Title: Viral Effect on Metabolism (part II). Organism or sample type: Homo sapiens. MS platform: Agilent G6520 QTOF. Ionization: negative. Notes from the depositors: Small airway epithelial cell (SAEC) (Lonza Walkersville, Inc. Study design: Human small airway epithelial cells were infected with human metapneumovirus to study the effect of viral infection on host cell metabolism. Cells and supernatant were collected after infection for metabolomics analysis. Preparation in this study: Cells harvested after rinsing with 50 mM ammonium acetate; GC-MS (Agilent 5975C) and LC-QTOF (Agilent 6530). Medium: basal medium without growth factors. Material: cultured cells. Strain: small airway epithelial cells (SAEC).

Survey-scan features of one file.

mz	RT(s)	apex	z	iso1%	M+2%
248.048	756	1.4e3	-	-	-
165.021	756	1.2e3	-	-	-
222.930	756	1.2e3	-	-	-
155.947	756	1.2e3	-	-	-
238.902	756	1.2e3	-	-	-
444.243	758	1.9e3	-	-	-
637.343	758	1.6e3	-	-	-
326.852	759	2.2e3	-	-	-
132.936	759	1.9e3	-	-	-
134.973	759	1.8e3	-	-	-
271.024	759	1.5e3	-	-	-
416.842	759	1.5e3	-	-	-
310.878	760	4.1e3	-	-	-
294.903	760	3.7e3	-	-	-
350.868	760	2.2e3	-	-	-
98.952	760	2.2e3	-	-	-
260.881	760	1.7e3	-	-	-
609.362	760	1.5e3	-	-	-
258.920	760	1.2e3	-	-	-
503.281	761	2.0e3	-	-	-
662.369	761	1.3e3	-	-	-
621.356	761	1.3e3	-	-	-
565.318	761	1.3e3	-	-	-
365.109	761	1.3e3	-	-	-
474.271	762	1.8e3	-	-	-
330.982	762	1.5e3	-	-	-
366.843	762	1.4e3	-	-	-
603.347	762	1.4e3	-	-	-
400.864	762	1.3e3	-	-	-
246.901	762	1.2e3	-	-	-
406.248	762	1.2e3	-	-	-
517.281	763	2.5e3	-	-	-
291.100	763	2.1e3	-	-	-
61.989	763	2.1e3	-	-	-
347.214	763	1.6e3	-	-	-
337.229	763	1.2e3	-	-	-
461.285	764	3.3e3	-	-	-
583.340	764	1.4e3	-	-	-
164.978	765	1.9e3	-	-	-
206.916	765	1.5e3	-	-	-
333.060	765	1.5e3	-	-	-
254.025	765	1.2e3	-	-	-
445.277	766	1.6e3	-	-	-
206.913	766	1.2e3	-	-	-
625.388	766	1.2e3	-	-	-
488.281	767	2.8e3	-	-	-
469.256	767	1.3e3	-	-	-
220.887	768	3.3e3	-	-	-
339.033	768	1.6e3	-	-	-
529.289	768	1.6e3	-	-	-
255.027	769	2.8e3	-	-	-
460.298	769	1.7e3	-	-	-
592.328	769	1.4e3	-	-	-
162.961	769	1.3e3	-	-	-
244.905	770	4.0e3	-	-	-
391.246	770	1.8e3	-	-	-
490.288	770	1.5e3	-	-	-
881.025	770	1.3e3	-	-	-
608.382	771	1.6e3	-	-	-
351.092	771	1.5e3	-	-	-
540.312	771	1.4e3	-	-	-
248.053	771	1.4e3	-	-	-
450.308	771	1.4e3	-	-	-
514.299	772	3.2e3	-	-	-
271.021	772	1.7e3	-	-	-
289.075	772	1.4e3	-	-	-
446.254	772	1.3e3	-	-	-
513.288	773	2.0e3	-	-	-
304.170	773	2.0e3	-	-	-
495.272	773	1.8e3	-	-	-
351.098	773	1.4e3	-	-	-
297.202	773	1.3e3	-	-	-
491.282	773	1.2e3	-	-	-
273.240	774	1.2e3	-	-	-
494.286	774	1.2e3	-	-	-
325.020	775	2.4e3	-	-	-
293.178	775	1.5e3	-	-	-
365.109	776	1.5e3	-	-	-
334.144	777	1.6e3	-	-	-
269.044	778	2.2e3	-	-	-
460.309	778	1.8e3	-	-	-
196.996	778	1.7e3	-	-	-
381.183	778	1.4e3	-	-	-
417.268	779	2.1e3	-	-	-
414.253	779	2.0e3	-	-	-
502.248	779	1.7e3	-	-	-
418.253	779	1.5e3	-	-	-
263.039	779	1.4e3	-	-	-
263.104	779	1.3e3	-	-	-
448.266	781	2.1e3	-	-	-
259.976	781	1.5e3	-	-	-
359.200	781	1.4e3	-	-	-
274.048	782	2.4e3	-	-	-
365.234	782	1.7e3	-	-	-
194.005	782	1.5e3	-	-	-
603.341	783	1.3e3	-	-	-
345.023	784	1.5e3	-	-	-
323.047	785	2.1e3	-	-	-
329.958	785	1.7e3	-	-	-
313.985	785	1.6e3	-	-	-
